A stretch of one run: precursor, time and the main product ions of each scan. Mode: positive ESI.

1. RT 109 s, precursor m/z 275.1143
#mz Int.
95.0794 73
217.1024 100
219.0379 93
248.9963 20
257.1553 69
259.9826 66
273.0993 61

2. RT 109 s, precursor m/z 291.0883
#mz Int.
139.0403 94
147.0438 21
189.0543 33
235.2050 26
247.1050 26
257.1421 42
273.2013 24
289.0890 100
289.2237 30
291.0924 79

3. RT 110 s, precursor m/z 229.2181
#mz Int.
99.0422 16
109.1229 18
161.0681 15
167.1098 14
204.9651 14
210.1961 18
211.0581 21
212.1739 14
227.0956 14
229.2150 100

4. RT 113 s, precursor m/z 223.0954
#mz Int.
95.0854 23
181.0532 18
201.0122 16
223.0923 100

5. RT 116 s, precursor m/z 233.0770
#mz Int.
135.0771 25
208.9690 13
233.0789 100

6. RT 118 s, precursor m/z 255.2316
#mz Int.
99.0826 34
115.0741 30
129.0923 38
143.1015 36
149.1285 28
153.1626 29
208.0961 32
219.2166 100
237.2229 91
255.2278 59

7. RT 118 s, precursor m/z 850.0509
#mz Int.
245.9415 9
288.0008 6
299.9361 12
440.0038 6
655.9721 7
675.9937 13
808.0023 100
809.0033 25
809.9924 7
850.0628 33

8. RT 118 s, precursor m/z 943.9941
#mz Int.
98.0302 7
179.0621 8
223.0924 10
321.1741 8
368.4057 7
445.2512 10
495.0150 7
534.9792 8
613.9583 8
943.9937 100

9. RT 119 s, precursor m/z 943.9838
#mz Int.
170.0490 9
176.1072 5
389.1631 3
480.0973 4
493.9383 5
517.8973 4
535.6354 4
537.1338 4
607.3322 4
943.9890 100

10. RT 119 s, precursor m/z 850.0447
#mz Int.
229.9142 5
258.9514 5
319.9229 11
439.9921 6
543.9622 8
675.9940 8
676.7960 5
808.0045 100
809.0068 27
850.0493 28

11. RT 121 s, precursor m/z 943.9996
#mz Int.
289.9276 7
303.0903 6
306.8890 14
320.1240 6
419.0714 5
540.9466 6
652.1115 6
677.9769 4
871.7578 5
943.9989 100

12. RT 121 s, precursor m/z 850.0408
#mz Int.
247.0071 7
250.9005 6
304.9232 7
451.9496 6
470.9503 7
563.9645 15
675.9769 12
807.9944 100
808.9951 14
850.0477 51

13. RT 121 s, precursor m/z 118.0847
#mz Int.
118.0870 100

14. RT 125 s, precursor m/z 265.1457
#mz Int.
93.0730 100
105.0707 92
135.0818 86
181.0807 68
224.1219 59
226.0934 87
247.1344 46
247.2415 61
249.2190 61
256.9432 42

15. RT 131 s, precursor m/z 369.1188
#mz Int.
166.0587 22
234.1743 14
239.0992 21
280.1637 16
285.1695 28
287.1274 13
319.2156 21
335.1457 19
367.1740 17
369.1184 100

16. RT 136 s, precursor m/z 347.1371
#mz Int.
125.0565 6
154.0564 10
167.0632 8
185.0800 100
186.0851 12
211.0745 8
214.1150 9
247.1463 7
269.1278 6
275.1198 9

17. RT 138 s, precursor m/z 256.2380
#mz Int.
111.1158 37
112.0381 41
125.0953 79
133.0692 67
141.1231 40
169.0885 40
183.1033 81
185.1511 51
219.2163 54
237.2223 100

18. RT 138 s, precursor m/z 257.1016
#mz Int.
97.0966 73
103.0733 100
123.0807 48
125.0887 57
183.1033 48
191.1815 65
221.1117 63
223.1329 71
238.2250 57
239.1655 61

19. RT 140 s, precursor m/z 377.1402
#mz Int.
156.9435 12
175.0845 5
186.1398 8
261.1357 8
284.1676 9
316.1278 5
329.2226 9
338.6808 12
359.0810 7
377.1379 100

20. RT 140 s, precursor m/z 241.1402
#mz Int.
99.0457 16
132.1037 37
135.1177 21
197.1262 24
207.1355 17
216.9985 14
218.1944 13
223.2106 20
239.0530 8
241.1409 100

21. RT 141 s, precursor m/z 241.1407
#mz Int.
99.0416 18
99.0821 14
129.0621 16
132.0999 26
181.1928 15
197.1242 22
200.1987 12
207.1015 11
223.0979 15
241.1434 100

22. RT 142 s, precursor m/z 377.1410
#mz Int.
99.1155 14
142.1673 18
169.1214 19
170.1143 20
247.1133 17
261.1290 28
265.1187 41
319.1341 29
359.1711 16
377.1431 100

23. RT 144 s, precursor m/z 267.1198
#mz Int.
165.1270 18
174.0647 19
192.1794 18
203.1467 15
207.1044 29
249.1120 100
249.1401 15
249.2143 17
251.0619 21
267.1194 50

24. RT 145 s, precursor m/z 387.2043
#mz Int.
127.0513 21
133.0855 30
166.0539 15
166.1343 18
201.1334 15
207.1392 63
225.1477 18
343.8705 13
359.2056 14
371.2263 100

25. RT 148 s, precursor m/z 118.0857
#mz Int.
117.1130 13
118.0870 100
118.1212 9

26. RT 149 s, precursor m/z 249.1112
#mz Int.
141.0940 13
154.1227 11
156.0829 12
159.0251 11
162.0633 11
171.0828 16
187.0751 12
231.0975 12
245.1040 15
249.1090 100

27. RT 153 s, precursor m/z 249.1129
#mz Int.
124.0795 14
161.0981 15
192.0738 10
202.0162 11
204.1283 13
214.1194 10
231.0295 16
231.1193 14
241.0746 12
249.1153 100

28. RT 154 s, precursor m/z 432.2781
#mz Int.
133.0856 18
165.0560 10
175.1136 7
177.1231 9
271.1207 9
309.1905 8
415.2524 68
417.2615 12
430.2214 11
432.2770 100

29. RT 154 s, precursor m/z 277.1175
#mz Int.
86.0963 15
95.0840 10
113.1344 16
120.0834 20
166.0879 42
231.1097 29
243.1695 14
259.1035 14
260.1514 10
277.1209 100

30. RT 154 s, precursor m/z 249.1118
#mz Int.
86.0581 61
157.0858 60
171.0791 60
181.0033 61
182.9960 100
199.0768 83
203.0141 81
213.1123 65
231.1183 73
231.1525 64

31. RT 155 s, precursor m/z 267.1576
#mz Int.
118.0766 3
173.0945 3
187.0724 3
188.0783 3
204.1263 2
215.0166 3
231.0948 2
237.1252 4
249.1081 22
267.1552 100

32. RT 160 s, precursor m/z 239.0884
#mz Int.
151.1032 6
163.0745 18
174.0692 13
189.0925 14
195.0554 5
195.0993 12
199.0299 19
221.1381 6
223.1308 14
239.0859 100

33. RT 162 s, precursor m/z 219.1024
#mz Int.
95.0832 13
129.0643 19
159.0768 36
170.0729 22
173.0582 15
181.0117 14
186.0618 17
189.0924 30
201.0882 12
219.0984 100

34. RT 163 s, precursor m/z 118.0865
#mz Int.
99.0579 14
118.0851 100

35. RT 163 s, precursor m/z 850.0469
#mz Int.
236.9684 8
549.1667 6
563.1514 7
563.9660 6
605.2193 6
675.9861 23
695.9965 6
808.0042 100
808.9941 12
850.0530 39

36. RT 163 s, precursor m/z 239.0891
#mz Int.
89.0574 5
121.0805 6
167.0698 4
192.0990 18
193.1065 7
197.0322 4
203.1015 4
220.1031 5
227.0618 4
239.0898 100

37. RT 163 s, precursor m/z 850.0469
#mz Int.
175.1242 8
228.9225 9
319.9334 13
549.1528 10
550.1802 8
655.9713 10
675.9834 12
808.0082 100
809.0033 15
850.0506 29

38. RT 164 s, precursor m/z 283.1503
#mz Int.
123.0374 14
137.1324 19
225.1144 25
243.2259 18
245.2229 14
247.2366 17
257.1765 16
261.2412 21
265.2532 27
283.1489 100

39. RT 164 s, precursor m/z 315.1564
#mz Int.
105.0298 61
120.0826 41
149.0626 100
151.0367 45
166.0848 43
174.1047 28
211.0722 27
279.1402 37
313.1576 63
315.1551 42

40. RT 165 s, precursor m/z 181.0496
#mz Int.
146.9835 10
181.0503 100

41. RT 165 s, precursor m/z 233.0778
#mz Int.
213.0767 9
216.1113 19
216.1354 12
233.0809 100

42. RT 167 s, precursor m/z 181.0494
#mz Int.
153.0677 17
157.9719 13
171.0630 26
181.0471 100

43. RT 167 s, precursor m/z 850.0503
#mz Int.
299.9249 9
319.9340 9
505.1393 6
543.9598 12
563.9714 8
676.0051 14
808.0004 100
809.0114 15
809.9924 10
850.0471 54

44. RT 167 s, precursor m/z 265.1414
#mz Int.
159.0840 5
171.0849 11
189.1028 5
195.9695 6
203.0717 6
237.1018 4
247.1383 12
247.7171 5
249.1123 100
265.1447 40

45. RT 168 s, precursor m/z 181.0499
#mz Int.
96.9684 15
121.0670 17
159.0079 11
159.9706 11
163.0732 30
181.0472 100

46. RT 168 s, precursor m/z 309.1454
#mz Int.
81.0689 20
111.1144 25
147.0490 19
187.1032 20
202.1222 17
273.1295 20
291.1505 13
291.1994 24
307.1579 38
309.1440 100

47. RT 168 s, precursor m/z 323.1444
#mz Int.
97.0310 12
135.0765 13
165.0844 13
181.0457 11
194.0442 11
237.1437 12
279.1035 11
305.1282 16
321.1703 18
323.1475 100

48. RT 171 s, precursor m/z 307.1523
#mz Int.
146.1132 20
231.0016 9
241.0753 11
260.0428 10
265.1360 10
271.0432 12
283.1189 13
289.1335 14
305.1385 6
307.1493 100

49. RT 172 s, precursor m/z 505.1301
#mz Int.
164.0746 12
175.0809 12
191.1456 27
194.1155 13
220.0361 31
220.0880 16
282.1708 11
311.1866 12
387.1029 17
505.1370 100

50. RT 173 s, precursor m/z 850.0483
#mz Int.
227.9288 9
243.9345 6
433.1669 6
563.9449 7
610.2348 6
675.9810 27
695.9896 7
808.0058 100
809.0085 19
850.0475 56

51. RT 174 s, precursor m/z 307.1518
#mz Int.
84.0885 13
120.0794 11
163.1149 20
205.0439 10
213.0017 10
229.1452 15
260.1648 11
305.1339 14
305.1791 12
307.1474 100

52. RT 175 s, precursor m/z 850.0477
#mz Int.
229.9222 8
236.9681 9
479.1411 6
543.9563 10
563.9759 11
655.9620 9
675.9771 12
808.0055 100
809.0054 16
850.0583 45

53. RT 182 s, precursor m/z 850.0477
#mz Int.
319.9379 14
543.9620 19
563.7045 11
655.9729 12
675.9994 44
808.0091 100
808.9990 21
809.0590 12
810.0288 12
850.0413 39

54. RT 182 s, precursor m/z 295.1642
#mz Int.
84.0940 14
139.0460 16
161.0695 17
177.0567 12
178.0741 10
201.1225 13
221.0808 10
257.0925 10
293.1356 11
295.1608 100

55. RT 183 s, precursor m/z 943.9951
#mz Int.
189.0592 18
235.0976 20
269.0704 18
345.1922 20
365.1982 16
603.2258 25
613.2375 18
619.1866 22
941.0961 18
944.0024 100

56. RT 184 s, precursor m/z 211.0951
#mz Int.
91.0552 3
119.0828 14
121.0350 4
149.0576 9
167.0692 40
189.9996 7
211.0933 100

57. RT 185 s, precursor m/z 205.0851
#mz Int.
120.0817 30
121.0776 8
159.1153 16
189.1109 100
190.0588 20

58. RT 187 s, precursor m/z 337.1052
#mz Int.
109.0616 5
127.1183 6
193.1313 6
273.2647 4
279.1690 5
289.1809 4
297.2128 5
319.2595 8
335.1256 6
337.1088 100

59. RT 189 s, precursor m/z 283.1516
#mz Int.
93.0680 29
95.0864 56
111.0426 28
121.0267 28
129.0929 31
183.0941 34
230.1617 28
235.1393 32
254.0864 31
283.1477 100

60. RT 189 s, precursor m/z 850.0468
#mz Int.
338.9309 7
431.9588 15
490.1697 6
543.9604 12
564.9775 10
655.9880 12
675.9796 14
808.0075 100
809.0147 15
850.0500 66

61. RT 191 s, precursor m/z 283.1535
#mz Int.
95.0869 10
100.0850 10
121.0977 12
123.1121 16
225.1550 10
227.1004 16
227.1399 13
241.2131 22
265.2523 15
283.1506 100

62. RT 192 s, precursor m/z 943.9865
#mz Int.
113.0579 12
139.0532 13
151.0423 11
303.0691 12
362.9178 11
416.4973 18
451.0910 13
550.1520 12
661.1757 11
943.9901 100

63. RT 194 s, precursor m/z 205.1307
#mz Int.
84.0397 23
105.0111 6
105.0764 4
137.0173 14
188.0699 25
205.1334 100

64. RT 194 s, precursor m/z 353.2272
#mz Int.
121.0379 5
136.8685 4
156.0881 6
167.1067 5
205.1376 7
313.1993 5
317.2596 5
335.2216 8
351.1900 14
353.2306 100

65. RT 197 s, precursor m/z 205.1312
#mz Int.
178.1198 35
205.1316 100

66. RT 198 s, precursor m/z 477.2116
#mz Int.
175.1153 21
181.0661 20
233.0768 42
237.0932 19
267.1581 36
279.1365 40
297.1444 100
298.1481 20
315.1551 20
475.2278 21

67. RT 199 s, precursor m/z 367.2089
#mz Int.
121.0721 12
147.1153 13
154.0437 9
251.1248 59
309.1639 27
349.1998 25
365.1411 31
365.1929 27
365.2250 18
367.2120 100

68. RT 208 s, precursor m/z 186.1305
#mz Int.
93.0276 19
127.0915 37
145.9279 18
153.0525 22
163.1152 100
180.1716 10
181.1048 24
181.1237 24
181.9738 27
186.1320 52

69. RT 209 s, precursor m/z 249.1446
#mz Int.
207.1202 88
230.1535 100
245.1048 57

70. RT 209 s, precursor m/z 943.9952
#mz Int.
181.0820 14
199.0646 12
261.0534 17
272.1002 15
335.1477 13
377.1518 12
571.0417 12
659.2057 13
718.2972 13
943.9991 100

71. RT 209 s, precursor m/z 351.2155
#mz Int.
137.0983 8
171.1104 9
179.0967 8
184.0709 11
187.1057 7
207.1031 8
225.1205 7
349.1630 21
349.2018 21
351.2130 100

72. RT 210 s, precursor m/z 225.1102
#mz Int.
95.0845 14
99.0436 12
137.0932 18
142.9565 12
153.1271 19
159.9721 10
165.0886 15
207.1397 12
209.1817 11
225.1130 100

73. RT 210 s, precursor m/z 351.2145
#mz Int.
129.1010 6
162.0954 6
177.0797 6
193.1072 6
251.1201 7
311.1870 5
332.1590 7
349.1210 6
349.1989 15
351.2136 100

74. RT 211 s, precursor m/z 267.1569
#mz Int.
119.0196 11
137.1295 10
165.0882 15
209.1125 10
227.1993 11
233.1512 9
249.1060 12
249.1188 13
265.1398 9
267.1538 100

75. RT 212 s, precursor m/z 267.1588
#mz Int.
127.1067 4
177.1597 13
189.0746 9
202.9647 12
209.1906 9
231.1529 3
240.1115 10
241.0195 9
249.1113 15
267.1551 100

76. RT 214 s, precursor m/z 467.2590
#mz Int.
183.1121 16
225.1217 21
251.1276 26
283.1498 16
297.2831 16
312.2299 16
349.1512 16
350.1935 17
446.1005 19
465.2412 100

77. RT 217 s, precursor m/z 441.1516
#mz Int.
167.0781 18
177.1353 23
191.1452 18
199.0950 16
238.1460 15
311.0815 15
382.1924 19
423.2523 15
439.2681 16
441.1548 100

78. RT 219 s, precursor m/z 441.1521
#mz Int.
171.1481 23
191.1361 23
214.1291 30
239.1504 32
249.0986 29
372.2177 26
438.2392 22
439.1909 36
439.2225 26
441.1557 100

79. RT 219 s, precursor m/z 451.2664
#mz Int.
115.0767 15
122.0336 13
133.0892 11
151.1167 26
232.1100 11
293.2089 70
301.0904 14
413.2077 20
449.2076 13
451.2668 100

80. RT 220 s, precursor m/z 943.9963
#mz Int.
205.0436 17
271.1657 19
353.1455 16
362.0151 24
382.0646 19
477.2816 16
528.3372 21
695.1722 23
733.2530 24
943.9882 100

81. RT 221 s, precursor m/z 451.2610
#mz Int.
174.0768 84
233.1912 57
235.1132 53
239.0861 64
250.1219 58
251.1216 59
295.1609 63
311.2219 68
449.2333 100
449.2877 70

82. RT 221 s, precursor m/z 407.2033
#mz Int.
118.0546 12
252.1528 12
293.1306 16
335.1873 11
347.1790 9
393.1682 9
405.0080 10
405.1841 22
405.2187 26
407.2005 100

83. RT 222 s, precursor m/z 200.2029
#mz Int.
187.0200 15
200.1999 100

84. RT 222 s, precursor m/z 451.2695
#mz Int.
109.0673 10
166.0615 11
183.1387 10
191.1037 11
249.1528 10
335.1678 12
433.2439 13
435.2914 11
449.2393 37
451.2639 100

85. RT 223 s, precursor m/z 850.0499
#mz Int.
275.1708 9
291.1295 9
319.9321 8
427.9543 8
563.9784 10
583.9908 7
675.9744 19
807.9998 100
808.9965 12
850.0551 33

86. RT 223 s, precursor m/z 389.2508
#mz Int.
95.0480 16
149.0272 24
186.1252 23
196.1179 17
257.2405 16
267.1735 16
292.1982 16
303.1884 16
316.0876 17
389.2518 100

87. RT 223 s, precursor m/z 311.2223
#mz Int.
169.1161 29
170.1122 29
181.2033 33
211.1635 100
269.2615 30
275.2034 47
277.1126 30
292.2308 31
293.2126 95
294.2187 30

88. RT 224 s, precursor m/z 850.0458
#mz Int.
175.9895 9
186.1228 6
193.0892 6
348.9637 7
407.2605 6
451.9531 8
676.0083 6
808.0020 100
809.0056 21
850.0493 42

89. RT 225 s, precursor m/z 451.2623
#mz Int.
100.0779 24
173.1222 29
193.0980 26
203.0701 22
209.1320 31
287.1514 26
391.2075 25
449.2231 32
449.2531 53
451.2628 100

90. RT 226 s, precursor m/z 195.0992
#mz Int.
89.0573 23
151.0680 20
153.1241 16
155.1394 14
192.0990 28
195.0960 100

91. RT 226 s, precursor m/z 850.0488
#mz Int.
175.0320 8
234.9614 9
329.9907 9
543.9683 15
563.9639 17
675.9812 18
807.9999 100
809.0050 30
809.9984 10
850.0518 49

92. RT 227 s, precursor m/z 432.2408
#mz Int.
107.0837 20
170.0998 23
173.1147 20
240.1167 20
304.1158 22
308.1559 21
311.2221 37
396.2228 22
414.2340 29
432.2447 100

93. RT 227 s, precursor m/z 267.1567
#mz Int.
81.0670 24
123.1157 15
155.1065 20
195.1183 17
209.1154 23
213.1216 10
224.8502 24
251.2052 24
265.2223 10
267.1555 100

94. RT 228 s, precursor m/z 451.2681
#mz Int.
181.1643 17
193.0854 20
269.1375 19
284.0725 21
293.1428 18
335.1871 16
349.1968 16
433.2573 24
449.2330 43
451.2658 100

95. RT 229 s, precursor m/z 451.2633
#mz Int.
167.1131 10
189.0940 8
235.0654 10
249.0529 10
285.1540 8
335.1783 11
379.2005 9
432.2477 10
449.2592 21
451.2592 100

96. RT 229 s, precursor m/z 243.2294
#mz Int.
160.0773 100
167.1061 48
184.1440 35
207.1717 51
215.0086 15
225.1470 51

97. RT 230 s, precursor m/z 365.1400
#mz Int.
107.0903 11
140.1154 10
164.0771 10
167.1066 10
211.1297 10
235.0423 13
319.0090 12
331.1885 10
363.1811 14
365.1347 100

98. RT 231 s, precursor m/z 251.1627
#mz Int.
97.0597 8
211.0928 7
222.1050 7
233.1497 6
233.1697 7
251.1594 100

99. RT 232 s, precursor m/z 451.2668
#mz Int.
139.1147 31
182.0517 32
187.1104 26
245.1395 27
251.1648 52
265.1402 25
277.1372 29
311.2340 29
449.2201 47
449.2549 100

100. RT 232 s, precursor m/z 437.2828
#mz Int.
113.0945 10
210.0775 11
213.1012 12
229.1044 10
239.1262 10
295.2242 13
333.2063 9
334.1345 11
435.2513 17
437.2883 100

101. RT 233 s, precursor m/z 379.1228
#mz Int.
102.0656 15
109.0692 12
127.1121 15
152.1138 11
165.0896 12
189.1276 14
245.1510 12
293.2116 17
302.1772 12
379.1243 100

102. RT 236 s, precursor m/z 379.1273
#mz Int.
107.0812 20
139.0574 29
161.0987 20
182.1121 18
195.1404 17
217.1500 18
218.1444 17
363.2737 20
377.2368 25
379.1233 100

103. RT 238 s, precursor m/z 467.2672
#mz Int.
157.1273 13
159.1148 9
227.1684 9
241.1287 11
324.1402 8
447.2577 11
452.2976 10
465.2469 18
465.2868 30
467.2738 100

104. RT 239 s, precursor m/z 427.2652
#mz Int.
107.0864 10
111.0790 14
131.0821 9
161.0993 11
183.0702 10
228.9784 9
236.1268 11
307.2226 11
425.2546 14
427.2621 100

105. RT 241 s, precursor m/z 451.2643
#mz Int.
99.0780 16
179.1484 12
187.1522 14
195.1027 11
237.1154 17
249.1477 13
335.1776 25
449.2130 20
449.2530 52
451.2654 100

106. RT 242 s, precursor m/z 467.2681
#mz Int.
219.1096 9
251.1209 15
252.1261 11
258.2174 11
273.1354 9
385.1331 9
407.2706 9
465.2405 17
465.2861 20
467.2684 100

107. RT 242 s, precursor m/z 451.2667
#mz Int.
226.0889 14
239.1358 19
324.0396 14
335.1865 38
341.2234 17
433.2525 23
435.2778 15
449.2494 46
449.3051 21
451.2634 100

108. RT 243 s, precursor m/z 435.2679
#mz Int.
227.1329 12
246.1087 8
270.1099 9
319.1521 9
335.0447 9
383.2651 9
391.2145 8
433.2110 16
433.2501 8
435.2723 100

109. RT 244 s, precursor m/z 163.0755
#mz Int.
105.0378 11
130.0422 15
132.0941 20
163.0781 100

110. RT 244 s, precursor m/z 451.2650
#mz Int.
209.0779 15
228.1265 12
246.1370 10
312.1893 11
335.1854 20
336.1876 12
377.1911 20
448.2982 11
449.2650 18
451.2655 100

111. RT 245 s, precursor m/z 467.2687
#mz Int.
155.0762 11
211.1331 10
251.1181 14
312.1858 12
380.1851 11
449.2650 12
464.2368 10
465.2372 16
465.2763 18
467.2633 100

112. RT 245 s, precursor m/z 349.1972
#mz Int.
112.0447 11
187.1131 16
190.0934 11
192.1025 8
193.0431 7
305.1630 16
331.1954 9
333.3036 9
347.1918 9
349.1955 100

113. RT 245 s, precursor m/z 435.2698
#mz Int.
199.1459 10
249.1492 10
263.1459 11
299.1978 17
341.1491 11
348.1886 10
401.2126 16
433.2240 12
433.2650 12
435.2686 100

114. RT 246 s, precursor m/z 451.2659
#mz Int.
237.1194 14
251.1760 14
309.1697 34
315.1198 14
335.1841 26
400.2763 14
433.2613 26
449.0256 13
449.2532 40
451.2653 100

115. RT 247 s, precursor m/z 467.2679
#mz Int.
95.0443 16
121.0386 29
143.1093 16
167.0687 16
184.0691 17
203.1114 18
261.1120 21
285.1560 20
465.2372 27
467.2711 100

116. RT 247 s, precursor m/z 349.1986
#mz Int.
148.0402 19
175.0801 21
189.1155 21
215.1762 22
245.0634 28
275.1468 24
289.1707 33
347.1776 24
347.2237 25
349.1951 100

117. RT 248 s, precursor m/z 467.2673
#mz Int.
95.0848 19
139.0510 24
157.1245 23
174.1157 19
227.1265 26
295.1949 21
317.1133 19
465.2556 32
465.2855 38
467.2719 100

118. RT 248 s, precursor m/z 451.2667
#mz Int.
163.1113 13
171.0985 24
192.0840 17
235.1278 14
267.1526 17
335.1769 34
393.2171 13
394.2308 14
449.2484 42
451.2656 100

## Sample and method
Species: Homo sapiens
MS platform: maXis
Preparation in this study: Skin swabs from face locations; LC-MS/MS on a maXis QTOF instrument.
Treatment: Colgate facial cleanser
Time: day 14, 24 hours after use
Material: facial skin swab
Study: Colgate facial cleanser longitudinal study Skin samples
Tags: Facial cleanser, skin, temporal
MassIVE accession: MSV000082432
